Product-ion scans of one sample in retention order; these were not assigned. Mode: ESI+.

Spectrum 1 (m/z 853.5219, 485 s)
peakList = [(89.0611,8),(97.0646,4),(111.0803,4),(123.0411,8),(123.0834,5),(133.0866,11),(137.0586,4),(139.0753,4),(177.0909,4),(177.1118,7),(181.0833,8),(183.0628,3),(184.0738,11),(195.1003,3),(197.0809,9),(209.0791,7),(211.0954,4),(255.1217,7),(281.1363,3),(283.1199,3),(309.2800,70),(310.2822,15),(341.1557,3),(353.1569,3),(375.2024,5),(385.1881,5),(415.1925,4),(455.2317,4),(459.2284,4),(461.2329,4),(525.2827,4),(850.5026,7),(851.0152,4),(851.4064,3),(851.4982,4),(853.5111,100)]

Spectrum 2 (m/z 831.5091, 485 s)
peakList = [(87.0465,4),(89.0607,8),(97.0660,6),(99.0441,5),(113.0610,4),(123.0428,10),(123.0816,4),(133.0873,16),(137.0586,7),(157.0880,4),(177.1133,5),(179.1034,5),(181.0842,8),(184.0738,73),(185.0765,4),(195.1012,5),(197.0764,5),(209.0806,5),(211.0962,9),(223.0965,5),(251.0887,4),(251.1251,6),(255.1210,11),(267.1188,7),(283.1172,5),(295.1544,4),(309.2800,65),(310.2859,17),(311.1794,4),(353.1602,4),(425.2151,6),(437.2404,4),(828.4927,7),(829.4065,5),(829.4855,5),(831.5016,100)]

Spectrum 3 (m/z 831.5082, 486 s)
peakList = [(89.0612,8),(113.0606,5),(115.0767,5),(123.0434,14),(123.0824,4),(133.0872,15),(137.0584,10),(177.1120,6),(179.1064,4),(184.0744,65),(185.0806,5),(195.0990,7),(197.0792,9),(209.0788,11),(211.0952,5),(237.1086,5),(251.1278,5),(253.1038,5),(255.1225,7),(295.1497,4),(309.2799,78),(310.2842,13),(311.1533,4),(311.2927,5),(325.1647,5),(341.1607,4),(397.1816,5),(403.1955,6),(415.1874,5),(419.2284,6),(441.2081,5),(455.2238,5),(459.2261,5),(828.4969,5),(829.4153,6),(831.4996,100)]

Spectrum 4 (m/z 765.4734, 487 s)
peakList = [(99.0440,4),(113.0618,5),(123.0425,9),(123.0815,8),(133.0860,8),(137.0589,9),(137.0965,5),(181.0832,6),(184.0745,100),(185.0766,8),(186.0784,4),(193.0815,4),(195.1003,7),(197.0771,5),(209.0811,9),(211.0940,5),(237.1069,4),(253.1066,3),(255.1221,7),(269.1397,4),(271.1171,4),(295.1557,4),(309.2789,37),(310.2835,14),(311.1488,4),(313.1689,3),(325.1672,4),(341.1526,3),(345.1557,3),(385.1869,4),(387.2059,4),(395.2039,3),(403.1910,3),(425.2167,5),(461.2310,4),(763.4055,4)]

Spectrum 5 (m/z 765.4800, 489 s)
peakList = [(89.0609,9),(97.0663,4),(99.0459,5),(123.0428,8),(123.0816,8),(125.0014,3),(133.0867,8),(137.0602,5),(177.0926,4),(177.1139,5),(181.0838,6),(184.0741,100),(185.0776,13),(186.0771,4),(193.0829,3),(195.0988,5),(197.0781,5),(209.0779,7),(211.0952,6),(221.1150,4),(223.0947,6),(237.1102,5),(255.1192,6),(271.1172,4),(309.2791,46),(310.2823,10),(329.1566,5),(365.1709,4),(369.1922,4),(385.1834,5),(387.2001,5),(395.2414,4),(397.1813,3),(403.1987,5),(762.4525,4),(763.4253,5)]

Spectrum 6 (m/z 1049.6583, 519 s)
peakList = [(99.0424,2),(101.0628,1),(111.0818,1),(115.0751,1),(123.0422,3),(123.0807,3),(125.0572,1),(137.0611,1),(139.0753,1),(153.0542,1),(155.1089,1),(169.0887,2),(181.0848,2),(195.1022,2),(209.0799,1),(211.0957,1),(221.1192,1),(223.0980,2),(237.1091,1),(237.1466,1),(249.1102,1),(253.1463,1),(255.1213,1),(267.1170,1),(271.1146,1),(295.1573,1),(309.2763,3),(310.2885,2),(399.1929,1),(425.2115,1),(501.2722,1),(535.2619,1),(575.3105,1),(622.0262,2),(1046.5339,1),(1049.6583,100)]

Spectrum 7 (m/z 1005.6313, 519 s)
peakList = [(97.0642,1),(123.0435,3),(123.0817,1),(124.0860,1),(137.0582,1),(153.0894,1),(181.0827,1),(183.0631,1),(184.0714,1),(195.1005,1),(197.0807,1),(209.0801,2),(211.0968,1),(221.1116,1),(235.1324,1),(237.1162,2),(251.1260,1),(253.1049,1),(255.1186,1),(267.1241,1),(269.1391,1),(271.1113,1),(309.2791,2),(310.2858,2),(321.1677,1),(325.1625,1),(341.1588,1),(367.1678,1),(379.1677,1),(401.2196,1),(517.2477,1),(555.2775,1),(567.2726,1),(573.2900,1),(1003.4882,2),(1005.6319,100)]

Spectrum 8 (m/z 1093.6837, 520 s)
peakList = [(97.0678,6),(99.0461,9),(115.0771,5),(123.0444,7),(123.0800,11),(137.0586,11),(169.0865,4),(179.1053,4),(181.0876,7),(184.0748,20),(197.0806,6),(211.0932,11),(237.1129,4),(251.1250,8),(253.1065,5),(255.1197,8),(267.1315,4),(281.1345,5),(309.2787,9),(310.2812,7),(329.1625,5),(471.2267,4),(515.2424,4),(529.2754,4),(547.2853,4),(587.3075,4),(599.3032,4),(601.3008,3),(615.3046,3),(622.0292,13),(633.3355,4),(645.3254,4),(758.5773,4),(1091.5461,5),(1091.6084,5),(1093.6848,100)]

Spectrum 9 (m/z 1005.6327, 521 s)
peakList = [(123.0422,2),(123.0807,3),(137.0564,3),(169.0866,1),(171.0992,2),(181.0847,3),(184.0747,2),(193.0805,1),(195.0996,3),(197.0786,2),(209.0857,2),(211.0967,2),(223.0923,2),(237.1105,3),(251.1293,2),(253.1042,1),(253.1433,2),(255.1209,3),(265.1042,1),(271.1154,2),(295.1538,2),(309.1307,1),(309.2779,4),(310.2824,2),(351.1807,1),(351.2170,2),(439.2344,1),(471.2161,1),(473.2431,2),(535.2662,1),(543.2430,1),(551.2818,1),(571.2568,1),(622.0255,2),(1003.5031,2),(1005.6324,100)]

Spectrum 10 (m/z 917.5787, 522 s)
peakList = [(99.0463,1),(111.0803,1),(123.0435,2),(123.0810,2),(125.0965,1),(137.0592,2),(153.0940,1),(157.0858,1),(179.0687,1),(181.0836,3),(184.0762,1),(195.1008,2),(197.0797,2),(209.0822,1),(211.0968,2),(237.1074,1),(239.0908,2),(255.1215,1),(269.1331,1),(309.2808,2),(310.2866,1),(311.1466,1),(325.1666,2),(327.1788,1),(365.1979,1),(403.1998,1),(425.1956,1),(441.2122,1),(443.2312,1),(461.2372,1),(483.2582,1),(491.2592,1),(501.2617,1),(517.2570,1),(915.4755,2),(917.5804,100)]

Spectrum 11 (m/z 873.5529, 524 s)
peakList = [(101.0602,1),(123.0419,4),(123.0818,3),(137.0588,4),(153.0913,1),(165.0521,1),(177.0905,2),(179.1097,1),(181.0848,4),(184.0746,6),(193.0839,2),(195.1005,2),(197.0790,3),(209.0798,4),(211.0993,2),(223.0958,2),(235.1313,2),(237.1108,2),(251.1271,2),(255.1216,3),(295.1521,3),(309.2817,1),(325.1599,2),(329.1577,2),(349.1624,1),(395.1714,2),(439.2291,2),(443.2242,3),(455.2184,2),(459.2246,2),(497.2337,2),(499.2552,2),(513.2640,2),(870.4664,2),(871.4611,1),(873.5546,100)]

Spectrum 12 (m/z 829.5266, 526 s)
peakList = [(97.0662,5),(123.0426,10),(137.0615,6),(146.9832,5),(153.0537,4),(165.0559,4),(181.0851,7),(184.0740,100),(195.0983,4),(197.0829,4),(207.0997,4),(209.0769,11),(211.0950,8),(237.1113,9),(239.1288,4),(249.1086,4),(253.1068,5),(253.1437,4),(255.1189,12),(267.1223,6),(279.1210,4),(295.1531,6),(309.2806,13),(310.2809,4),(323.1454,4),(325.1655,5),(397.1876,4),(399.2012,4),(411.1978,4),(413.1829,4),(459.2219,4),(473.2411,5),(645.4852,4),(649.5172,7),(827.4025,6),(829.5275,65)]

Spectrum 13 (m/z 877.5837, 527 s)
peakList = [(97.0661,2),(113.0604,2),(123.0424,5),(123.0807,3),(125.0595,2),(137.0583,4),(139.0745,2),(181.0846,4),(184.0730,8),(195.0998,3),(197.0793,2),(209.0777,2),(223.0938,2),(235.1349,2),(237.1112,2),(251.1257,2),(255.1231,2),(269.1356,2),(295.1524,2),(309.2777,2),(310.2859,2),(385.1880,2),(387.1973,2),(403.1862,2),(415.1934,2),(441.2095,2),(443.2241,2),(459.2199,4),(461.2353,2),(471.2161,2),(501.2673,2),(873.5543,4),(874.5536,9),(875.4475,2),(875.5549,4),(877.5854,100)]

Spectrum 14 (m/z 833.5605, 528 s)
peakList = [(123.0429,5),(137.0586,2),(181.0868,3),(184.0746,67),(185.0770,3),(195.1004,3),(197.0790,3),(237.1133,2),(255.1237,3),(271.1170,3),(427.1967,2),(649.5248,2),(773.5094,2),(829.5273,2),(830.5358,5),(831.5346,3),(833.5589,100)]

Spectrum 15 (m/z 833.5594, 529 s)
peakList = [(123.0436,8),(137.0591,6),(146.9808,4),(177.0914,3),(184.0741,100),(185.0766,5),(195.1015,5),(197.0796,7),(209.0815,5),(211.0951,3),(255.1189,5),(385.1860,4),(415.1974,3),(443.2264,4),(773.5056,4),(830.5353,5),(831.5356,4),(833.5585,75)]

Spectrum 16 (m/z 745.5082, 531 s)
peakList = [(123.0426,10),(137.0596,4),(139.0746,3),(181.0862,8),(184.0745,100),(185.0759,6),(197.0781,6),(209.0771,7),(223.0971,4),(237.1107,5),(253.1028,3),(255.1219,7),(267.1231,4),(309.1688,3),(311.1489,3),(329.1599,3),(341.1529,3),(359.2636,4),(367.1748,3),(369.1909,4),(385.1848,5),(387.1986,3),(399.2005,5),(403.1966,4),(415.1935,3),(441.2120,3),(443.2250,3),(742.4941,3),(745.5078,70)]

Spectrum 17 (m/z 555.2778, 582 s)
peakList = [(109.0662,21),(121.0644,37),(123.0431,100),(123.0813,66),(137.0601,53),(163.0732,22),(179.0707,23),(179.1066,24),(181.0852,76),(193.0850,49),(195.1000,39),(197.0803,52),(207.1000,21),(209.0814,49),(211.0959,32),(223.0964,37),(235.1316,27),(237.1103,46),(251.1284,38),(253.1084,24),(255.1205,35),(265.1073,21),(267.1184,33),(293.1384,36),(295.1165,39),(295.1543,53),(297.1323,22),(307.1549,26),(309.1318,34),(309.1648,29),(311.1451,35),(313.1612,32),(329.1600,22),(553.2704,24),(553.2993,31),(555.2817,26)]

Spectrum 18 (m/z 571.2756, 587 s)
peakList = [(97.0658,26),(109.1018,21),(123.0425,100),(123.0811,32),(137.0584,51),(153.0551,27),(179.1064,26),(181.0855,98),(183.0636,25),(193.0832,32),(195.0988,47),(197.0802,38),(209.0798,62),(211.0932,23),(221.1162,25),(223.0968,38),(235.1332,25),(237.1121,43),(239.0895,24),(251.1258,35),(253.1062,33),(255.1204,38),(265.1096,23),(267.1213,26),(269.1383,24),(281.1363,21),(295.1518,35),(309.1700,22),(311.1472,33),(313.1636,48),(323.1469,24),(325.1664,33),(327.1432,24),(329.1594,70),(515.4456,23),(569.2964,36)]

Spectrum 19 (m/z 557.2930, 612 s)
peakList = [(97.0663,29),(109.1021,23),(123.0422,93),(123.0809,62),(124.0867,23),(137.0592,60),(177.0904,25),(179.0669,26),(179.1050,36),(181.0847,100),(183.0639,28),(193.0863,36),(195.1004,71),(197.0787,42),(209.0809,33),(211.0955,27),(223.0947,30),(237.1101,38),(251.1246,42),(253.1038,35),(253.1432,32),(255.1203,53),(267.1212,33),(279.1223,23),(281.1363,30),(283.1168,28),(295.1158,37),(295.1536,48),(297.1316,25),(309.1331,25),(311.1466,48),(313.1639,35),(329.1574,35),(555.2681,23),(555.3060,22),(557.2982,44)]

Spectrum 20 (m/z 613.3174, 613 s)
peakList = [(97.0656,27),(123.0428,96),(123.0808,44),(137.0590,72),(163.0738,37),(177.0907,29),(179.0688,30),(181.0858,91),(183.0641,28),(193.0839,42),(195.0996,54),(197.0812,51),(209.0799,63),(211.0943,31),(221.1140,28),(223.0961,34),(235.1305,29),(237.1109,57),(253.1046,30),(253.1431,27),(255.1222,100),(277.1433,29),(293.1370,42),(295.1546,66),(307.1513,47),(309.1326,42),(309.1677,32),(311.1481,52),(313.1617,81),(323.1502,28),(325.1634,31),(329.1582,92),(341.1560,44),(367.1710,37),(369.1870,29),(611.3109,34)]

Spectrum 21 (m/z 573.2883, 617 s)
peakList = [(97.0661,27),(123.0420,100),(123.0816,54),(124.0881,19),(135.0789,20),(137.0603,35),(137.0964,19),(139.0772,22),(179.0691,25),(179.1064,24),(181.0851,73),(183.0638,38),(193.0855,33),(195.1008,46),(197.0791,48),(207.1001,21),(209.0799,34),(221.1157,19),(223.0946,22),(235.1304,24),(237.1108,39),(251.1259,31),(253.1432,27),(255.1221,52),(267.1223,33),(295.1555,26),(297.1305,20),(311.1473,37),(313.1634,32),(325.1653,25),(329.1590,80),(330.1581,19),(571.2709,28),(571.3105,24),(571.4720,58),(573.2889,25)]

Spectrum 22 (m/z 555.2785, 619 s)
peakList = [(97.0647,39),(109.1023,27),(123.0430,100),(123.0814,49),(137.0577,52),(151.0746,30),(163.0738,33),(165.0542,24),(169.0864,23),(177.0890,30),(179.0681,33),(179.1055,34),(181.0848,59),(193.0846,45),(195.1017,45),(197.0795,31),(209.0806,43),(223.0952,41),(237.1106,67),(238.1131,23),(239.0874,25),(251.1243,33),(255.1225,50),(267.1202,32),(279.1228,25),(293.1386,31),(295.1167,41),(295.1531,59),(307.1534,30),(309.1357,32),(309.1713,29),(311.1471,33),(313.1622,61),(329.1571,34),(553.2849,28),(555.2766,29)]

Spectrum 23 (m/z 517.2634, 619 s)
peakList = [(97.0656,19),(107.0859,21),(109.0662,23),(111.0802,23),(121.0642,22),(123.0428,100),(123.0817,57),(123.1174,22),(137.0583,28),(137.0959,27),(139.0747,31),(165.0541,22),(177.0907,19),(179.0695,33),(179.1083,20),(181.0852,47),(183.0642,25),(193.0845,39),(195.0997,50),(197.0783,68),(209.0816,32),(221.1167,25),(223.0969,19),(237.1110,37),(251.1234,25),(255.1230,64),(267.1217,27),(271.1161,22),(295.1515,20),(297.1373,18),(311.1480,22),(329.1588,27),(515.2557,25),(515.3646,32),(515.4418,84),(517.2651,33)]

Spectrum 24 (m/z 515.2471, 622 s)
peakList = [(99.0453,25),(109.0652,28),(121.1019,21),(123.0426,100),(123.0815,65),(124.0885,23),(137.0586,58),(137.0979,21),(139.0750,36),(165.0543,34),(177.0901,34),(179.1073,24),(181.0853,88),(183.0639,32),(193.0849,31),(195.1006,61),(197.0782,40),(209.0800,40),(223.0945,26),(235.1308,29),(237.1103,53),(251.1255,33),(253.1076,26),(255.1220,53),(256.2635,41),(267.1200,52),(269.1359,35),(271.1188,22),(283.2624,44),(295.1531,40),(309.1683,22),(325.1630,27),(329.1565,21),(383.2047,22),(512.5021,31),(513.2668,32)]

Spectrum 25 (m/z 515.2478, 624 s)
peakList = [(95.0867,15),(97.0648,20),(109.1010,16),(113.0609,17),(121.0636,16),(123.0428,100),(123.0814,55),(124.0865,20),(137.0596,51),(139.0738,16),(151.0753,16),(153.0923,15),(165.0919,19),(177.0872,26),(179.0674,21),(181.0851,64),(183.0633,30),(193.0844,18),(195.1011,31),(197.0795,30),(209.0797,36),(211.0950,27),(223.0946,19),(237.1114,41),(251.1267,27),(253.1068,17),(253.1433,15),(255.1196,48),(256.2645,26),(267.1212,39),(271.1190,18),(283.2679,25),(311.1478,18),(313.1645,16),(512.5057,21),(513.2597,22)]

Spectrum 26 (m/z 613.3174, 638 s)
peakList = [(97.0655,41),(121.0646,25),(121.1016,27),(123.0424,95),(123.0818,65),(137.0582,56),(138.0650,24),(139.1133,24),(153.0915,27),(179.0687,27),(179.1059,28),(181.0851,84),(183.0627,41),(193.0826,57),(195.1011,48),(197.0800,56),(209.0790,46),(235.1314,29),(237.1119,59),(251.1264,32),(253.1057,44),(253.1430,30),(255.1220,62),(281.1348,26),(295.1156,34),(295.1532,47),(309.1342,26),(309.1657,27),(311.1474,55),(313.1631,69),(325.1613,28),(327.1417,31),(329.1595,100),(341.1564,64),(353.1640,25),(613.3170,28)]

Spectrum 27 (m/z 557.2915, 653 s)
peakList = [(97.0660,40),(109.0658,24),(121.0625,22),(121.1028,25),(123.0422,84),(123.0818,100),(124.0874,97),(125.0599,23),(125.0945,25),(137.0591,44),(137.0972,26),(139.0755,30),(169.0838,29),(177.0878,26),(179.1052,43),(181.0838,92),(181.1258,25),(183.0628,26),(193.0844,28),(195.0999,59),(197.0794,55),(207.1022,26),(209.0794,56),(223.0974,30),(237.1113,44),(251.1250,37),(255.1211,39),(279.1184,23),(283.1184,22),(295.1201,23),(295.1544,36),(307.1550,27),(313.1614,39),(329.1563,24),(555.3084,24),(557.2936,53)]

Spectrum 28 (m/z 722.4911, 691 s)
peakList = [(123.0409,3),(123.0819,4),(197.0807,4),(255.1212,4),(329.1568,4),(439.2038,18),(440.2073,4),(495.2666,86),(496.2705,27),(497.2721,4),(551.3285,100),(552.3310,38),(553.3333,5),(607.3922,91),(608.3942,32),(609.4026,9),(663.4531,54),(664.4553,25),(665.4595,6),(685.4361,22),(686.4376,6)]

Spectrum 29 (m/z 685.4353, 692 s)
peakList = [(97.0659,2),(99.0454,2),(123.0426,5),(123.0814,5),(124.0875,4),(125.0223,2),(137.0583,3),(137.0967,2),(179.0693,2),(179.1062,2),(181.0857,2),(193.0854,2),(195.1022,2),(197.0802,3),(209.0793,3),(223.0953,2),(237.1080,2),(251.1285,2),(255.1200,5),(267.1236,2),(295.1562,2),(311.1485,3),(313.1632,2),(323.1464,2),(325.1638,2),(329.1579,8),(339.1422,2),(341.1594,2),(367.1686,2),(369.1877,3),(381.1915,4),(385.1797,3),(387.1968,3),(425.2158,2),(683.5926,3),(685.4349,100)]

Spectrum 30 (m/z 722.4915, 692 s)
peakList = [(123.0422,3),(439.2041,17),(440.2100,4),(495.2665,87),(496.2708,24),(497.2738,4),(551.3291,100),(552.3320,36),(553.3351,9),(607.3911,94),(608.3950,34),(609.4008,8),(663.4532,62),(664.4578,29),(665.4567,5),(685.4374,23),(686.4377,7)]

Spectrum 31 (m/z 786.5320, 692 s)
peakList = [(122.0979,5),(123.0426,6),(123.0806,4),(124.0878,100),(125.0628,4),(125.0906,10),(179.1065,3),(181.0858,3),(183.0649,4),(184.0745,60),(185.0782,6),(195.0997,4),(197.0807,3),(209.0803,5),(237.1092,4),(255.1234,6),(267.1201,3),(295.1547,3),(329.1593,4),(385.1810,3),(387.2019,3),(439.2018,5),(495.2665,29),(496.2713,8),(497.2714,3),(551.3288,39),(552.3333,16),(607.3906,44),(608.3938,21),(609.3967,6),(663.4545,36),(664.4556,17),(665.4644,5)]

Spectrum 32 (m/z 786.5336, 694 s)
peakList = [(97.0659,4),(122.0982,7),(123.0435,8),(124.0880,100),(125.0913,9),(181.0852,4),(184.0745,77),(185.0795,6),(197.0784,3),(209.0831,4),(223.0967,4),(237.1123,6),(253.1070,4),(255.1217,7),(329.1555,3),(381.1868,3),(385.1868,4),(387.2009,4),(397.1845,4),(403.1895,3),(425.2200,3),(439.1986,4),(495.2687,30),(496.2721,12),(551.3291,36),(552.3309,12),(553.3349,3),(607.3930,47),(608.3950,21),(609.3981,4),(663.4518,38),(664.4568,18),(784.5788,3)]

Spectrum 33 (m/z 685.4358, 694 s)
peakList = [(97.0656,6),(99.0439,2),(113.0608,3),(123.0432,6),(123.0822,6),(124.0893,3),(137.0593,4),(137.0959,3),(181.0861,3),(183.0648,5),(193.0852,3),(195.1023,3),(197.0779,3),(209.0795,6),(221.1158,3),(237.1118,4),(239.0923,3),(251.1280,3),(253.1069,2),(255.1210,6),(267.1255,3),(295.1559,3),(311.1479,4),(313.1629,4),(325.1625,3),(327.1413,2),(329.1581,7),(341.1601,5),(367.1781,3),(369.1884,4),(381.1903,5),(385.1819,3),(387.1995,3),(399.1972,3),(683.5912,3),(685.4357,100)]

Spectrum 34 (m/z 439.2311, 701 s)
peakList = [(95.0883,23),(97.0666,15),(99.0473,9),(109.1014,14),(113.0616,17),(115.0761,11),(121.1017,16),(123.0432,30),(123.0808,48),(124.0874,100),(137.0594,17),(137.0963,28),(138.0956,10),(139.0751,19),(139.1116,11),(149.0957,10),(165.0900,10),(177.0905,10),(179.0706,12),(179.1082,27),(181.0880,11),(193.0850,17),(193.1210,10),(195.1014,13),(209.0796,27),(223.0957,13),(235.1326,19),(237.1096,12),(249.1101,11),(251.1268,16),(255.1263,15),(267.1181,13),(295.1575,10),(311.1468,10),(437.2185,25),(439.2281,27)]

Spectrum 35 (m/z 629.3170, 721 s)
peakList = [(113.0589,12),(121.1038,12),(123.0422,30),(123.0806,11),(124.0868,24),(137.0587,18),(137.0969,11),(181.0854,25),(183.0644,18),(193.0849,16),(195.0997,21),(197.0789,23),(209.0795,28),(223.0951,14),(237.1130,11),(239.0898,14),(251.1293,11),(253.1037,16),(255.1207,29),(267.1205,14),(295.1542,18),(307.1499,11),(309.1301,11),(313.1629,31),(323.1465,26),(325.1609,20),(327.1751,18),(329.1582,100),(330.1667,10),(341.1582,28),(343.1775,15),(353.1541,11),(369.1857,13),(387.1979,15),(627.3018,15),(629.3214,15)]

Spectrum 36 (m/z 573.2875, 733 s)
peakList = [(97.0665,14),(123.0429,48),(124.0893,19),(137.0587,52),(151.0769,15),(179.0688,18),(181.0839,56),(183.0633,35),(193.0853,16),(195.1006,47),(197.0793,56),(209.0787,28),(211.0953,35),(223.0931,20),(237.1127,29),(239.1255,15),(251.1242,20),(253.1407,18),(255.1210,44),(265.1037,13),(267.1230,21),(269.1362,18),(281.1373,16),(283.1166,18),(291.1588,19),(293.1418,14),(295.1499,31),(297.1354,13),(311.1486,22),(313.1642,30),(325.1656,13),(329.1577,100),(571.3024,23),(571.4618,17),(571.5064,15),(573.2836,22)]

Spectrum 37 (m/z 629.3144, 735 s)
peakList = [(123.0423,72),(137.0572,34),(163.0740,18),(177.0901,15),(179.0692,21),(179.1059,14),(181.0857,48),(183.0642,35),(193.0828,29),(195.1012,29),(197.0794,70),(209.0813,43),(223.0956,16),(237.1114,25),(253.1055,24),(253.1406,18),(255.1215,64),(267.1227,28),(283.1172,16),(309.1316,21),(309.1700,15),(311.1475,32),(313.1653,52),(323.1493,46),(325.1633,29),(327.1420,15),(329.1585,100),(330.1623,14),(341.1567,41),(367.1754,16),(369.1491,14),(369.1893,15),(381.1924,19),(387.1957,16),(627.3342,21),(629.3149,16)]

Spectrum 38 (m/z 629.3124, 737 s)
peakList = [(123.0431,51),(137.0592,29),(179.1055,15),(181.0838,47),(183.0631,14),(195.1018,33),(197.0792,43),(209.0779,23),(211.0925,13),(221.1172,12),(223.0949,19),(237.1116,25),(251.1258,16),(253.1050,12),(255.1217,47),(267.1208,13),(269.1374,11),(271.1158,13),(283.1161,16),(295.1528,16),(297.1297,13),(309.1360,13),(309.1659,14),(311.1506,26),(313.1286,14),(313.1632,33),(323.1462,28),(325.1631,15),(327.1430,14),(329.1584,100),(341.1570,35),(357.1529,11),(367.1740,15),(369.1873,19),(627.3362,12),(629.3175,14)]

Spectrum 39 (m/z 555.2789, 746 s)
peakList = [(121.0641,18),(123.0430,100),(137.0586,42),(165.0543,23),(177.0910,22),(179.0689,36),(181.0843,87),(193.0834,34),(195.0984,42),(197.0807,38),(209.0804,44),(221.1153,40),(223.0950,38),(235.1343,34),(237.1116,60),(239.0880,24),(251.0871,20),(251.1264,62),(253.1063,32),(255.1200,49),(265.1044,21),(267.1196,32),(279.1216,19),(293.1362,25),(295.1157,26),(295.1496,36),(297.1321,30),(309.1317,23),(309.1670,23),(311.1472,51),(325.1586,26),(329.1591,28),(351.1779,20),(553.2588,21),(553.2948,25),(555.2825,38)]

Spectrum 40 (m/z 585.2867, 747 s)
peakList = [(123.0431,67),(137.0573,45),(138.0636,23),(177.0888,18),(179.0677,22),(181.0864,53),(183.0639,22),(193.0857,18),(195.0993,27),(197.0795,47),(209.0794,48),(211.0953,15),(223.0945,40),(235.1301,16),(237.1115,47),(239.0888,20),(253.1081,22),(253.1411,19),(255.1213,53),(267.1200,41),(279.1236,17),(281.1429,17),(283.1162,17),(295.1523,30),(307.1530,23),(309.1324,17),(311.1455,27),(313.1617,43),(323.1467,22),(325.1593,15),(329.1586,100),(339.1415,19),(341.1576,36),(367.1708,15),(583.2956,19),(583.3441,18)]

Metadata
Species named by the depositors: Homo sapiens
Acquired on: maXis
Study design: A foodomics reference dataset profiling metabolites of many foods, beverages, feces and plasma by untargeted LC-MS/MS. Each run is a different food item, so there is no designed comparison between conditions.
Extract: ethanol
Method: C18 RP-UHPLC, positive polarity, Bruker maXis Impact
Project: CIAO C18-LC-MS/MS Positive Polarity
